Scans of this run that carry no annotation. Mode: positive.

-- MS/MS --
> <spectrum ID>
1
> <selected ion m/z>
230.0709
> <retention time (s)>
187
77.0389   5%
89.0589   2%
95.0491   3%
100.9896   2%
105.0334   70%
106.0360   9%
117.0017   2%
119.0018   3%
145.0164   2%
149.0593   20%
150.0628   18%
151.0639   2%
160.9900   3%
161.9941   1%
163.0269   7%
178.9995   13%
181.0415   4%
197.0126   24%
198.0170   2%
207.0517   4%
212.0984   5%
215.0225   42%
225.0669   6%
226.0615   2%
230.0701   100%

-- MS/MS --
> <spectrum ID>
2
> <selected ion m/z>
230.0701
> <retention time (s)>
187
95.0485   3%
105.0331   49%
106.0379   6%
117.0009   1%
145.0153   3%
149.0588   17%
150.0628   17%
151.0669   2%
160.9910   6%
163.0273   7%
179.0013   14%
181.0389   5%
197.0118   26%
198.0164   2%
207.0546   7%
211.0987   1%
212.1003   4%
215.0230   35%
216.0237   3%
225.0647   5%
226.0681   1%
230.0705   100%

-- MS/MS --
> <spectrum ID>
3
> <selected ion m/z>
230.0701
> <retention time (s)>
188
77.0380   6%
100.9873   1%
105.0331   66%
106.0367   8%
145.0172   3%
149.0601   18%
150.0614   15%
160.9931   5%
163.0275   10%
179.0008   12%
181.0379   4%
197.0121   24%
207.0533   5%
211.1008   2%
212.1026   5%
215.0221   26%
216.0251   1%
225.0668   7%
230.0701   100%

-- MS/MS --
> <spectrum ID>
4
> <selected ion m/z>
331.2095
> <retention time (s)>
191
105.0313   2%
123.1149   2%
145.0986   2%
149.0349   3%
149.0594   76%
150.0595   7%
158.0170   2%
172.0794   2%
173.8229   2%
175.0769   2%
203.0636   2%
213.0771   2%
216.0258   2%
223.1469   2%
230.0682   10%
238.0869   3%
277.1070   2%
285.0698   2%
293.1815   2%
297.1476   4%
301.1210   9%
311.2119   2%
312.1761   2%
320.7021   2%
321.1129   2%
329.1402   4%
329.1964   9%
331.2077   100%

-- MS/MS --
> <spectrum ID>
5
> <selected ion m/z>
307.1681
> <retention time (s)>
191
108.0420   10%
117.0932   25%
122.0627   25%
127.1089   12%
133.1035   11%
138.0890   11%
140.1078   16%
150.0528   30%
151.0511   13%
168.0634   10%
173.1371   10%
174.0937   10%
180.1055   14%
202.1238   11%
211.0827   11%
216.1364   14%
226.0938   11%
230.1164   20%
231.1205   11%
244.1303   26%
272.1281   30%
289.1542   77%
290.1430   15%
291.1417   16%
291.1968   14%
299.1004   12%
305.1333   83%
307.1642   100%

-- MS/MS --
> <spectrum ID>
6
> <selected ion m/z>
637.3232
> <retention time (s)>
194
163.0571   9%
211.1231   7%
221.0794   14%
225.1372   10%
228.0744   9%
255.0927   8%
270.1442   7%
281.1650   9%
285.1599   26%
293.1427   9%
311.1559   9%
321.1375   15%
321.1705   11%
323.1524   9%
323.1874   24%
324.1574   9%
324.1876   13%
325.1968   12%
337.1054   23%
337.2002   8%
343.1636   55%
344.1734   82%
345.1772   13%
409.1476   8%
469.2738   8%
512.2354   24%
635.3063   16%
637.3254   100%

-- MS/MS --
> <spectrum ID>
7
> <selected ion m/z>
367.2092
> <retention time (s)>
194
95.0827   4%
123.0407   6%
123.0828   4%
144.0775   6%
151.0314   5%
166.0554   5%
194.0794   5%
195.1075   4%
218.0691   5%
220.0941   4%
229.0740   4%
233.0838   4%
247.1314   5%
251.1243   49%
293.1623   4%
303.0714   4%
309.1666   19%
319.0922   4%
340.1114   5%
349.1648   8%
349.1962   8%
350.1923   7%
351.1782   7%
351.2195   5%
355.1557   6%
365.1336   100%
365.1908   25%
367.2053   85%

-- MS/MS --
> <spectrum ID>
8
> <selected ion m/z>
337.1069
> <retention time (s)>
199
95.0841   1%
107.0472   2%
110.1101   1%
152.0409   1%
156.9197   1%
168.1050   1%
177.0679   1%
191.1496   1%
210.1059   1%
221.1631   1%
225.1151   1%
234.0525   1%
245.1032   1%
271.1591   1%
273.0573   1%
281.1209   1%
285.0737   1%
285.1179   1%
288.1054   1%
303.7484   1%
314.1286   1%
315.1513   1%
319.2114   1%
321.1703   1%
327.6734   1%
335.1205   1%
335.1828   15%
337.1051   100%

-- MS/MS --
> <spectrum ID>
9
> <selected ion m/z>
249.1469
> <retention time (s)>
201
99.0791   2%
140.9891   2%
145.0477   1%
145.1055   1%
149.0599   1%
150.0219   1%
151.1086   1%
158.0512   2%
175.1169   2%
178.0420   1%
186.0866   3%
191.1022   1%
192.0758   2%
197.0740   2%
198.0747   1%
199.0713   2%
203.0901   1%
203.1819   1%
205.0811   3%
207.1334   1%
210.0725   1%
219.9507   1%
232.1960   2%
233.0892   1%
236.0545   1%
236.1260   3%
240.0868   1%
249.1467   100%

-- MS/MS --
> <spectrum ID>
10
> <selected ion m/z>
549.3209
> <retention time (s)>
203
89.0582   13%
116.0719   5%
203.0726   4%
210.0488   4%
221.1399   5%
233.0804   16%
233.1153   3%
265.1158   3%
282.0675   4%
315.0297   3%
321.1669   4%
325.1231   4%
337.1046   100%
338.1061   16%
339.1217   5%
349.1448   4%
349.2005   3%
351.2162   3%
379.0436   3%
390.1879   3%
409.2204   4%
412.1064   3%
451.1642   4%
452.2382   3%
521.1891   4%
546.2947   4%
546.3521   4%
547.2650   4%

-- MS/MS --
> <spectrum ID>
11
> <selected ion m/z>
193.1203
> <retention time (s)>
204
95.0861   6%
105.0316   6%
111.0800   6%
123.0143   6%
133.0175   5%
135.0382   4%
137.0281   5%
137.0939   6%
146.0958   4%
157.1009   8%
170.9481   6%
174.1043   7%
175.0837   10%
190.0761   5%
193.1198   100%

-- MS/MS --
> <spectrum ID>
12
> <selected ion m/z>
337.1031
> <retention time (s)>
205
85.0230   1%
93.0696   1%
105.0336   1%
126.0922   2%
133.0998   1%
136.0733   2%
137.0576   1%
144.0295   1%
146.0592   1%
150.0843   1%
167.0738   1%
208.9326   1%
210.1135   16%
210.2363   1%
211.1148   3%
212.1197   1%
215.0195   1%
217.0338   1%
232.1867   1%
247.0841   1%
251.1109   1%
254.1035   1%
293.0904   1%
317.1409   1%
319.1385   1%
335.1468   2%
335.1829   7%
337.1040   100%

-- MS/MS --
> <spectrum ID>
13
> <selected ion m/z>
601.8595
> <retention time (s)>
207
81.9331   34%
87.0446   48%
89.0591   100%
131.0860   40%
133.0835   63%
134.0940   54%
166.0634   35%
166.0914   64%
189.1207   34%
211.1268   39%
221.1327   47%
225.0808   44%
232.1324   37%
283.1645   37%
289.1078   74%
305.1640   41%
312.1114   35%
337.1041   63%
347.7135   40%
349.1679   40%
359.1343   42%
388.4149   35%
393.2547   44%
406.1682   35%
493.1469   36%
501.1726   45%
550.5919   36%
599.3773   73%

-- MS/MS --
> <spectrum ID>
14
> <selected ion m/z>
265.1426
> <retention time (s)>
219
95.0884   15%
105.0323   10%
107.0844   7%
109.0980   8%
119.0924   14%
121.0768   8%
125.0612   8%
140.0330   9%
141.0557   9%
147.1173   9%
157.0043   10%
160.0741   8%
166.0947   8%
167.0674   11%
170.1001   13%
179.1400   9%
193.0975   8%
197.0096   14%
205.0692   9%
218.1668   10%
219.0197   16%
220.0455   10%
221.1617   11%
222.1306   10%
231.0513   8%
239.0958   7%
249.1480   8%
265.1414   100%

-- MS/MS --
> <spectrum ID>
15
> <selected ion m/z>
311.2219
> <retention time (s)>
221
85.0625   15%
93.0686   17%
107.0851   35%
109.1056   17%
123.0810   24%
125.0965   23%
127.0729   16%
133.0998   25%
137.0952   15%
149.0593   28%
151.1145   16%
155.1079   38%
165.1234   17%
175.1450   16%
189.1302   22%
193.1595   83%
209.1158   27%
211.1683   94%
212.1721   28%
275.2013   38%
276.2029   22%
293.2112   100%
294.2076   18%
295.1283   32%
295.1892   23%
309.1276   20%
309.2047   29%
311.2182   55%

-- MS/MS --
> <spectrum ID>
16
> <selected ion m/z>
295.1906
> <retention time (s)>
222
95.0866   8%
107.0839   8%
125.0582   25%
127.1108   15%
131.0474   24%
132.0582   17%
135.1179   15%
145.0664   9%
148.0874   8%
155.1046   13%
165.0908   10%
165.1282   8%
181.1190   15%
183.1385   18%
191.1038   9%
197.1176   15%
199.0731   8%
209.1192   100%
210.1209   15%
211.0728   35%
237.0894   20%
249.1834   10%
253.1249   19%
259.1685   9%
277.1808   18%
279.1360   10%
293.1750   19%
295.1938   65%

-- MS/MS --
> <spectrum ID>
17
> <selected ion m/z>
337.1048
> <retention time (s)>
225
80.0505   1%
85.0495   1%
105.0310   1%
105.0660   1%
105.9702   1%
110.0664   1%
123.1175   1%
126.0914   1%
131.0898   1%
143.0851   1%
153.0870   1%
167.0714   2%
172.0797   1%
173.0518   1%
185.0980   1%
203.1663   1%
207.1049   1%
230.1490   1%
278.1390   1%
278.1785   1%
317.2198   1%
319.1405   1%
319.1844   1%
320.1223   1%
326.1678   1%
335.1816   12%
335.2183   3%
337.1045   100%

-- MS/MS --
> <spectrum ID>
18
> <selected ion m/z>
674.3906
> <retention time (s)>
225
163.0763   3%
211.1236   3%
257.1342   7%
291.1689   3%
292.1784   3%
303.1738   2%
304.1811   2%
335.1859   2%
335.2178   2%
337.1077   3%
343.1622   4%
344.1706   4%
361.1659   2%
362.1855   2%
364.2208   2%
365.1343   6%
407.2006   2%
422.2157   2%
423.2107   5%
424.2206   15%
425.2248   7%
445.1484   2%
549.3063   25%
550.3057   5%
615.2583   2%
671.3400   2%
672.3632   4%
674.3911   100%

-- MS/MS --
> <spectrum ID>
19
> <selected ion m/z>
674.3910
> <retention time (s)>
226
126.0953   2%
152.0694   2%
153.0875   2%
163.0732   2%
166.0872   2%
180.1002   2%
197.1068   2%
211.1219   3%
257.1296   17%
271.1527   2%
295.1527   3%
330.1262   2%
335.1888   3%
337.1067   5%
337.1964   2%
343.1649   3%
350.1842   4%
363.1705   2%
364.2103   2%
365.1390   5%
382.2078   2%
423.2114   7%
424.2233   15%
425.2242   8%
549.3114   31%
550.3144   6%
551.3155   2%
674.3897   100%

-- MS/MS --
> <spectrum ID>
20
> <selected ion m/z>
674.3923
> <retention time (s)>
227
163.0714   5%
186.0518   5%
257.1320   10%
258.1313   5%
272.1717   6%
281.1741   5%
333.1886   4%
343.1726   10%
349.2026   4%
363.1832   6%
363.2251   5%
365.1330   13%
365.1894   5%
367.1976   4%
381.1656   5%
424.2219   27%
425.2308   15%
435.2030   5%
435.2277   7%
448.6629   5%
497.1547   5%
503.1192   4%
549.3106   43%
550.3161   15%
657.2378   5%
671.3171   6%
671.3749   5%
674.3920   100%

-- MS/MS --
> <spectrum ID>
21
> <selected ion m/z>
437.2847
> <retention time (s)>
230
130.0594   6%
131.0672   6%
159.1262   6%
165.0401   7%
165.0898   8%
171.1168   7%
175.1115   5%
197.0771   7%
197.1318   5%
200.0662   6%
209.0845   5%
235.0894   5%
251.1620   10%
252.1443   8%
261.1788   5%
263.1393   7%
285.1193   6%
291.1643   9%
293.1937   8%
377.2065   6%
379.2152   9%
384.2912   7%
408.2513   5%
419.2789   12%
421.1861   5%
435.2323   44%
435.2597   27%
437.2881   100%

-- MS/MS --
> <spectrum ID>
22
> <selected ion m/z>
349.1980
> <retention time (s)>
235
81.0393   2%
101.0602   2%
138.0570   2%
149.0589   2%
150.1328   2%
160.0600   2%
160.9928   3%
163.0716   2%
169.0656   2%
171.0199   2%
171.1193   2%
172.7981   2%
178.0914   2%
180.1041   2%
191.1300   2%
199.0794   2%
204.1110   2%
209.8274   2%
232.2023   2%
252.1199   2%
263.1119   2%
274.2173   2%
287.1535   2%
301.0941   2%
341.6865   2%
347.1805   3%
347.2433   2%
349.1974   100%

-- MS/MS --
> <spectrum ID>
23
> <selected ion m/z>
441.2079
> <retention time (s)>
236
99.0419   11%
117.0905   27%
125.1436   8%
129.0552   15%
131.1150   10%
155.0974   9%
163.0786   10%
166.0877   19%
175.1324   23%
179.0016   9%
215.0193   10%
233.1116   9%
261.1114   24%
283.1555   8%
289.1556   12%
303.0413   8%
321.1434   12%
323.0969   9%
325.1376   11%
403.3257   10%
414.2749   9%
415.1382   9%
421.2533   11%
425.3223   31%
426.3087   14%
439.2267   18%
439.2799   21%
441.2020   100%

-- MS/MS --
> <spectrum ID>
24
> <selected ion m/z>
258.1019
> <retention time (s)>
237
82.0078   3%
105.0324   21%
106.0363   6%
117.0896   7%
118.0952   3%
145.0709   5%
157.0532   4%
160.9907   5%
163.0770   28%
164.0781   19%
164.9840   3%
165.0799   4%
179.0020   24%
182.9986   3%
191.0577   3%
197.0120   48%
197.0875   23%
198.0182   3%
206.0889   11%
207.0549   4%
209.0660   10%
215.0230   45%
216.0253   3%
219.0160   4%
233.0331   4%
239.1265   5%
240.1312   7%
258.1017   100%

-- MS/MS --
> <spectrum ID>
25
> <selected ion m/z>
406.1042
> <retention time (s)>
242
78.0331   7%
106.0285   55%
107.0315   3%
124.0391   79%
125.0422   7%
125.0957   4%
189.1113   4%
217.1437   6%
227.1287   6%
229.0612   3%
245.1379   7%
369.2266   5%
387.2383   27%
388.2423   7%
389.2453   2%
406.1047   100%

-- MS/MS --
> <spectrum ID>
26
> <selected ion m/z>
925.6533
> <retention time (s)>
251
116.0680   3%
229.9193   2%
234.9661   3%
237.1299   3%
247.9308   6%
248.9172   3%
250.9090   3%
319.9329   4%
431.9492   2%
453.9427   4%
454.9290   3%
455.2164   5%
472.1871   2%
565.9628   3%
677.9774   8%
758.4424   3%
789.9934   12%
790.9866   3%
807.9879   2%
922.0120   100%
923.0161   27%
923.9943   4%
924.0435   3%
925.6508   5%

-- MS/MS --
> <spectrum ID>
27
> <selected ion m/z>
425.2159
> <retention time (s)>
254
82.9480   6%
99.0446   13%
112.9878   6%
127.1150   8%
132.1144   8%
143.0858   9%
147.0875   10%
152.9935   7%
159.1210   6%
181.0009   11%
183.1263   7%
187.0709   7%
200.1179   7%
201.1047   6%
209.1024   10%
211.0871   9%
214.1027   6%
222.1088   7%
243.1505   8%
263.1639   8%
289.1464   8%
296.1360   6%
326.1067   8%
335.1618   7%
357.0987   7%
423.2001   14%
423.2355   20%
425.2132   100%

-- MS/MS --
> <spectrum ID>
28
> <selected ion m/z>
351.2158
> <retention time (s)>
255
97.0629   2%
115.9803   2%
121.0293   3%
123.0402   3%
133.0871   3%
165.0928   3%
167.8468   3%
181.0841   3%
191.0651   2%
193.0567   2%
207.0691   2%
220.1647   2%
220.2036   3%
234.1674   2%
237.0737   2%
247.1326   2%
251.1257   4%
267.1162   2%
283.1924   3%
293.2011   2%
295.1209   2%
308.1095   3%
315.1891   4%
319.1698   3%
333.1975   2%
349.1988   15%
349.2372   4%
351.2128   100%

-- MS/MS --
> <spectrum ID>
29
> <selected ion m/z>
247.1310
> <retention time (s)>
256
105.0344   10%
117.9973   6%
124.0906   13%
128.0773   7%
151.0716   8%
154.1052   6%
160.0798   8%
162.0666   12%
165.0517   12%
166.0980   6%
168.0773   9%
189.1304   6%
193.0390   10%
207.1466   13%
209.0700   8%
211.1369   8%
216.0291   5%
231.1214   10%
235.0381   8%
235.1087   10%
237.0680   7%
240.0981   8%
247.1337   100%

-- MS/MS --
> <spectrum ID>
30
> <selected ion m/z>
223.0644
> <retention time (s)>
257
97.0661   9%
121.1001   9%
125.0926   10%
126.0907   7%
137.1313   7%
139.1116   8%
151.0250   8%
151.0549   12%
151.1028   8%
153.0213   10%
160.9880   5%
167.1125   7%
178.0708   7%
179.0094   11%
191.0025   8%
192.0033   6%
202.1061   7%
204.1102   12%
205.1202   7%
207.0286   14%
207.1321   8%
208.0418   6%
209.0141   18%
216.9726   7%
217.0736   18%
217.2625   7%
220.0839   8%
223.0638   100%

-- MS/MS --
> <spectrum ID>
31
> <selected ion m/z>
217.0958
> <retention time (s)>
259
105.0324   100%
106.0438   34%
118.9179   23%
134.0664   20%
139.1128   17%
141.1180   17%
155.1094   34%
159.0088   24%
159.0343   25%
160.9867   20%
161.0336   24%
162.9526   42%
165.1264   21%
172.0047   38%
177.0675   28%
179.0039   32%
179.0689   30%
181.0858   16%
182.1163   26%
194.0382   21%
195.0492   24%
207.0966   29%
208.1110   31%
214.0102   32%
215.0217   37%

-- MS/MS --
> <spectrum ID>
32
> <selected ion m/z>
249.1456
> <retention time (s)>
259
81.0705   7%
101.0990   6%
109.0256   7%
112.9910   6%
114.0907   6%
121.0988   7%
132.0283   6%
133.0192   7%
137.0582   9%
139.1127   9%
145.0999   10%
153.0227   7%
160.9849   6%
175.0909   5%
178.9994   5%
194.1004   5%
201.0461   8%
202.0603   7%
207.0834   7%
213.1294   5%
215.0285   5%
215.0933   6%
229.1118   7%
249.1440   100%

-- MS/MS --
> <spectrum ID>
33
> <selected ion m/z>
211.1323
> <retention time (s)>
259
82.9659   6%
82.9888   11%
83.0481   5%
94.9958   6%
95.0500   6%
99.0431   8%
105.0323   47%
106.0224   7%
111.0431   29%
111.0830   5%
126.0258   7%
135.1198   10%
139.0547   8%
149.0584   92%
150.0630   9%
151.1175   4%
165.1243   6%
167.0361   4%
179.0827   6%
187.9328   5%
189.0416   7%
191.0564   6%
193.1208   24%
195.1351   6%
197.8614   10%
202.1051   7%
209.0644   6%
211.1343   100%

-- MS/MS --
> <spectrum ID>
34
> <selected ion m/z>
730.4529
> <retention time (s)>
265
164.1066   2%
177.1334   1%
242.1157   1%
261.1459   1%
313.1885   4%
337.1076   2%
383.2135   1%
405.2466   1%
419.2339   1%
420.2467   1%
435.2707   2%
445.2199   1%
451.0481   1%
462.2705   1%
472.3166   1%
479.2829   3%
480.2849   10%
481.2917   3%
503.8509   1%
528.1440   1%
528.2639   2%
570.6942   2%
605.3679   17%
606.3731   7%
709.1151   1%
727.3845   1%
728.4299   4%
730.4549   100%

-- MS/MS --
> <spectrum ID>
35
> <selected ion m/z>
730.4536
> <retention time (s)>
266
132.9717   2%
166.0839   2%
235.1245   2%
267.1855   2%
313.1909   11%
314.2001   3%
315.1989   3%
337.1215   2%
343.1744   4%
348.2384   2%
401.2249   2%
406.2455   2%
418.2471   3%
458.5512   2%
470.1889   2%
478.2731   4%
479.2839   6%
480.2822   22%
481.2923   2%
543.6248   2%
544.3412   3%
545.3481   2%
558.2181   2%
605.3673   18%
606.3773   10%
607.3735   2%
728.4333   7%
730.4522   100%

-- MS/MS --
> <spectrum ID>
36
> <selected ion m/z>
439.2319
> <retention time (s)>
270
100.9190   4%
125.1003   13%
148.1226   4%
150.0510   4%
151.0731   4%
153.0922   5%
225.1543   5%
229.1414   4%
231.1747   6%
233.0762   4%
258.0985   4%
265.1440   4%
267.1106   9%
276.2019   4%
298.1201   5%
347.2221   4%
357.1138   4%
385.3029   4%
386.1059   4%
391.7546   4%
401.2141   4%
403.2494   4%
403.2876   5%
421.2531   4%
436.2707   20%
437.2361   7%
437.2796   16%
439.2319   100%

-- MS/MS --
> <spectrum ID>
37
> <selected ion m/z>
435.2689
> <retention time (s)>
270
94.0609   4%
125.0988   8%
129.0917   4%
130.0540   4%
159.0353   4%
170.1143   4%
201.0746   4%
227.1255   5%
229.1417   7%
245.1410   5%
249.1587   4%
261.1730   4%
267.2088   5%
271.1648   4%
286.1365   5%
319.1857   7%
327.2080   4%
335.1863   4%
345.8255   4%
390.2394   4%
399.2419   12%
417.2621   5%
418.2640   5%
419.2513   5%
433.2157   14%
433.2555   24%
433.2997   7%
435.2729   100%

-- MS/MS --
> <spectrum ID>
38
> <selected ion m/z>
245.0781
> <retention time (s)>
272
105.0689   3%
108.0916   3%
111.0804   3%
113.1329   3%
120.0804   3%
123.0796   3%
141.1117   4%
143.1096   3%
150.1004   4%
153.0458   4%
159.0941   6%
163.0752   4%
167.0471   3%
172.0958   3%
175.0306   3%
182.0424   3%
191.1082   4%
195.0416   4%
199.1028   4%
202.9960   3%
207.1806   3%
208.1165   5%
210.0623   4%
212.0027   3%
213.0347   4%
227.1231   3%
237.0979   4%
245.0809   100%

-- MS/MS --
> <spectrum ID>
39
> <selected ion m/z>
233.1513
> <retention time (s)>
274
82.0740   6%
95.0881   10%
97.0996   6%
105.0355   12%
132.0877   8%
154.9255   9%
161.0121   5%
163.0781   7%
175.0267   6%
175.1080   10%
183.1017   9%
192.0865   7%
193.0462   8%
197.0089   10%
198.0922   12%
199.0964   9%
199.1289   10%
201.0774   5%
202.0356   8%
208.8817   8%
211.0403   7%
213.0852   8%
215.0269   7%
215.1484   9%
219.0833   5%
233.1506   100%

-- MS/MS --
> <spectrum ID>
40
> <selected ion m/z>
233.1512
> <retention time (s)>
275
85.0662   4%
99.0798   2%
105.0343   5%
121.0283   2%
131.0042   3%
137.0208   4%
148.0511   5%
149.0610   3%
175.0826   4%
181.0366   3%
189.1300   2%
191.1052   2%
193.0618   4%
193.1248   2%
199.1032   3%
200.0695   2%
200.2380   3%
201.0672   2%
202.1012   2%
202.2312   3%
208.9424   2%
209.0661   6%
210.8948   2%
213.1116   3%
217.1143   2%
220.0457   3%
222.0877   2%
233.1515   100%

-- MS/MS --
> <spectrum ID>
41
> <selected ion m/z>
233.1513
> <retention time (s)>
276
93.0692   2%
98.9786   3%
107.0814   2%
129.9806   2%
136.0471   2%
143.9730   2%
163.0711   2%
166.0988   2%
167.0234   2%
172.1364   3%
175.1107   2%
179.9997   2%
180.0897   2%
186.9656   3%
191.0604   2%
192.0835   5%
194.1147   2%
200.1156   2%
214.0551   3%
215.0281   5%
218.0690   2%
220.0492   3%
222.0444   3%
222.0964   2%
230.0741   2%
231.0908   6%
233.1517   100%

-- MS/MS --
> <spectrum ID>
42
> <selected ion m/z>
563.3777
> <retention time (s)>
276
133.0669   2%
135.0859   2%
155.1183   3%
171.1002   3%
177.0552   2%
227.0542   2%
227.1269   5%
233.1290   2%
249.1460   4%
251.1238   2%
339.1134   3%
353.0893   3%
363.2492   3%
371.2269   3%
415.2265   3%
417.2287   2%
445.2366   2%
447.2729   4%
448.2776   4%
494.8327   2%
505.3173   3%
506.4392   2%
525.2928   3%
543.2840   2%
544.7635   2%
561.2352   2%
561.3348   25%
563.3713   100%

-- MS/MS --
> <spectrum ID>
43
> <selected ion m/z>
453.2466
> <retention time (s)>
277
109.0671   7%
143.1076   10%
161.0963   7%
163.1146   8%
165.0911   11%
172.0890   13%
191.1095   7%
205.0860   7%
223.1219   7%
227.1279   8%
227.1801   7%
253.0925   11%
269.1321   12%
289.2317   9%
335.1781   7%
399.2694   9%
399.3395   12%
401.0289   8%
401.1615   7%
405.0806   8%
414.3005   7%
415.3280   8%
417.2651   8%
418.3040   7%
419.1062   7%
433.2488   9%
451.2645   47%
453.2484   100%

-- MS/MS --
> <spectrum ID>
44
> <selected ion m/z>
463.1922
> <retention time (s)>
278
82.0723   3%
112.0845   3%
123.0790   4%
126.0563   3%
133.0999   5%
184.1430   3%
199.1056   3%
233.0881   4%
249.1556   5%
277.2193   3%
315.1280   3%
329.1671   4%
342.1052   3%
347.1098   12%
349.1615   5%
356.2225   4%
381.1565   3%
407.6597   4%
411.2726   4%
415.1420   6%
425.2245   4%
431.2752   3%
445.2512   3%
447.2430   5%
461.2141   3%
461.2530   9%
461.2889   8%
463.1900   100%

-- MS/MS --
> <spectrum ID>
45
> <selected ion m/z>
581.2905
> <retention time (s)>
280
86.0974   7%
101.0581   10%
123.0830   8%
163.0727   14%
208.1035   9%
209.0781   9%
261.1125   9%
264.1693   10%
265.1401   15%
267.1538   11%
275.1017   11%
306.1827   8%
337.1015   38%
337.1899   8%
363.2098   10%
438.2729   8%
454.2130   8%
463.2758   21%
465.2852   9%
467.1796   11%
489.1993   8%
494.7607   10%
517.0486   8%
561.3647   9%
562.3685   9%
578.3448   17%
579.3441   100%
581.2968   59%

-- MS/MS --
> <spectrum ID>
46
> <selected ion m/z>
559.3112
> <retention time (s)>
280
143.1065   62%
151.1125   38%
154.0749   38%
172.9489   39%
213.1127   47%
217.0416   39%
219.1208   54%
239.1249   55%
250.1795   40%
251.0873   38%
256.1425   39%
261.1091   100%
289.0997   56%
297.2031   44%
299.1329   40%
337.1032   60%
337.1995   67%
355.2167   48%
385.2115   43%
413.2150   59%
439.2707   54%
509.3266   39%
541.3229   46%
541.3867   57%
542.2890   39%
556.3364   70%
557.1657   39%
557.3101   63%

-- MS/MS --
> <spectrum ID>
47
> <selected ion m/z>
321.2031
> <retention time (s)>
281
95.0501   8%
115.1093   8%
124.1229   10%
125.0154   15%
130.0594   14%
131.0831   9%
133.1038   8%
142.0525   8%
152.0424   8%
155.1057   7%
179.0117   9%
179.0889   8%
194.0967   14%
195.0835   10%
216.0022   10%
217.0822   8%
221.0821   17%
251.1257   8%
275.1523   8%
275.1841   9%
276.1940   15%
277.1290   8%
300.1530   8%
311.1726   8%
319.1470   14%
319.1880   39%
319.2511   19%
321.2045   100%

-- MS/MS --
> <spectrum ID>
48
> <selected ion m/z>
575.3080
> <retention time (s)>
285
125.0930   16%
143.1044   16%
157.0869   24%
171.1082   16%
227.1265   75%
261.1060   70%
262.1112   19%
311.1936   16%
335.1780   26%
337.1060   100%
338.1024   19%
351.1631   18%
361.2104   16%
365.1375   57%
369.1911   24%
379.2140   16%
383.2057   24%
387.1963   79%
388.2003   29%
401.2090   23%
415.2327   37%
537.3538   19%
539.2809   43%
540.2863   15%
557.3050   64%
573.2646   18%
573.3370   19%
575.3130   54%

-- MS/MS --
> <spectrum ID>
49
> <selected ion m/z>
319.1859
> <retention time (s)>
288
99.0795   7%
114.0354   10%
120.0461   8%
123.0375   7%
141.0878   7%
145.1013   9%
149.0614   17%
169.0530   7%
173.1138   6%
175.0953   8%
175.1197   7%
176.0774   13%
181.1943   11%
195.0762   8%
201.1153   6%
220.1522   8%
223.1064   9%
227.1113   7%
240.1016   8%
246.1178   8%
276.1186   9%
285.1102   9%
295.8850   9%
302.2115   15%
313.1400   10%
317.1680   26%
317.2155   12%
319.1872   100%

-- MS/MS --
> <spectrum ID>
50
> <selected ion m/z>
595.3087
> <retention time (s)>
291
97.0247   3%
134.0997   4%
175.1326   6%
177.0896   3%
183.1236   4%
209.0781   7%
239.1280   3%
279.1586   12%
280.1484   6%
290.1153   3%
293.1777   4%
308.0997   4%
337.1061   10%
339.2656   4%
351.2086   5%
361.1653   4%
404.6692   3%
409.2456   3%
435.1984   10%
436.1892   4%
451.1808   3%
470.2717   4%
520.7656   3%
557.3251   4%
592.3170   6%
593.3309   16%
593.4073   3%
595.3087   100%

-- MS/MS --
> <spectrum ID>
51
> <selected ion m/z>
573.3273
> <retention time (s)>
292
123.0837   21%
125.0961   13%
149.0597   12%
171.1013   14%
180.1016   12%
189.1155   32%
225.1085   12%
227.1291   41%
243.1243   15%
245.1394   22%
261.1099   74%
287.8279   14%
337.1052   100%
338.0889   12%
340.8517   12%
365.1320   35%
365.2250   13%
385.2249   24%
413.2123   36%
435.2360   14%
517.2780   12%
519.2851   13%
519.3398   13%
537.3188   19%
555.3088   29%
556.3441   12%
570.1876   17%
571.3434   13%

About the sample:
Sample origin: Homo sapiens
Mass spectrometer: maXis
Preparation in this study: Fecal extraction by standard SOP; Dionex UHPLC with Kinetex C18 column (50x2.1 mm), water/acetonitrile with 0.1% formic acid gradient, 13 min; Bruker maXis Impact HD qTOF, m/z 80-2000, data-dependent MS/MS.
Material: feces
Data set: Danone fermentation study
Repository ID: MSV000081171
